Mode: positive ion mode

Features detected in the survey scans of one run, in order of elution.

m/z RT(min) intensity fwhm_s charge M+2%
257.233 7.55 1.2e1 3 - -
385.176 7.56 4.6e1 3 - -
111.522 7.56 1.4e1 11 - -
141.966 7.57 4.2e1 10 - -
387.175 7.57 2.5e1 4 - -
115.971 7.59 1.5e1 6 - -
386.173 7.59 1.3e1 4 - -
147.117 7.59 1.3e1 4 - -
376.316 7.59 1.3e1 7 - -
110.019 7.63 2.0e1 3 - -
143.967 7.64 1.2e1 2 - -
268.082 7.64 2.0e1 6 - -
197.157 7.65 3.6e1 10 - -
387.172 7.65 2.1e1 4 - -
139.990 7.65 1.8e1 8 - -
159.969 7.65 1.7e1 3 - -
137.140 7.65 1.3e1 6 - -
167.146 7.65 1.0e1 4 - -
271.087 7.66 2.3e1 8 - -
130.012 7.66 1.8e1 8 - -
133.105 7.66 1.6e1 9 - -
600.336 7.66 1.2e1 4 - -
135.119 7.67 1.2e1 8 - -
241.884 7.67 9.3e0 5 - -
112.957 7.68 1.5e1 3 - -
119.088 7.68 1.4e1 7 - -
238.072 7.70 4.4e1 7 - -
110.022 7.71 2.1e1 4 - -
184.992 7.71 1.3e1 6 - -
186.960 7.73 3.8e1 5 - -
115.969 7.73 1.6e1 4 - -
111.518 7.73 1.5e1 6 - -
159.965 7.75 1.6e1 4 - -
102.017 7.75 1.2e1 8 - -
180.158 7.75 1.7e1 6 - -
310.105 7.76 9.5e0 3 - -
273.083 7.77 1.5e1 4 - -
241.891 7.77 1.4e1 6 - -
158.006 7.78 2.4e1 21 - -
169.982 7.78 1.9e1 28 - -
112.522 7.78 9.1e0 4 - -
139.990 7.79 2.0e1 14 - -
143.963 7.79 1.2e1 13 - -
110.020 7.80 2.6e1 33 - -
184.986 7.80 1.0e1 6 - -
111.523 7.81 1.2e1 5 - -
142.971 7.81 1.1e1 4 - -
257.113 7.81 9.1e0 3 - -
159.968 7.81 1.6e1 4 - -
114.972 7.81 1.1e1 11 - -
156.973 7.83 1.7e1 5 - -
682.283 7.87 1.1e1 4 - -
301.259 7.89 4.4e1 2 - -
531.291 7.90 3.2e1 4 1 -
241.887 7.90 1.6e1 4 - -
639.253 7.92 3.7e1 8 - -
607.325 7.92 1.7e1 5 1 -
171.996 7.92 1.7e1 8 - -
283.241 7.92 1.7e1 5 - -
511.267 7.92 9.1e0 5 - -
139.992 7.93 1.9e1 9 - -
607.308 7.94 1.2e1 9 - -
301.258 7.95 3.4e1 7 - -
141.960 7.95 3.2e1 5 - -
568.331 7.95 1.9e1 9 - -
112.962 7.96 1.7e1 6 - -
117.964 7.97 1.1e1 8 - -
112.521 7.97 9.1e0 3 - -
115.969 7.97 2.0e1 5 - -
551.314 7.97 1.0e1 5 - -
602.362 8.01 1.1e1 4 - -
302.259 8.01 1.0e1 4 - -
112.518 8.01 9.6e0 9 - -
303.887 8.01 9.1e0 4 - -
283.247 8.02 1.4e1 5 - -
100.509 8.03 1.8e1 16 - -
143.963 8.03 1.8e1 16 - -
679.278 8.03 1.0e1 9 - -
568.314 8.05 1.3e1 4 - -
111.522 8.05 1.3e1 9 - -
102.013 8.05 1.2e1 6 - -
130.013 8.08 1.5e1 6 - -
182.980 8.08 1.8e1 5 - -
171.995 8.09 1.5e1 4 - -
139.990 8.11 1.8e1 7 - -
114.978 8.11 1.1e1 3 - -
169.984 8.12 1.8e1 4 - -
115.968 8.14 2.1e1 19 - -
184.987 8.14 1.3e1 4 - -
158.009 8.15 2.5e1 9 - -
154.996 8.16 2.0e1 8 - -
111.524 8.18 1.6e1 15 - -
176.977 8.18 1.2e1 5 - -
228.205 8.19 2.0e1 6 - -
100.509 8.21 2.0e1 16 - -
140.997 8.24 1.3e1 6 - -
117.938 8.24 1.3e1 4 - -
113.019 8.24 1.1e1 5 - -
228.202 8.25 3.2e1 3 - -
145.933 8.25 1.4e1 6 - -
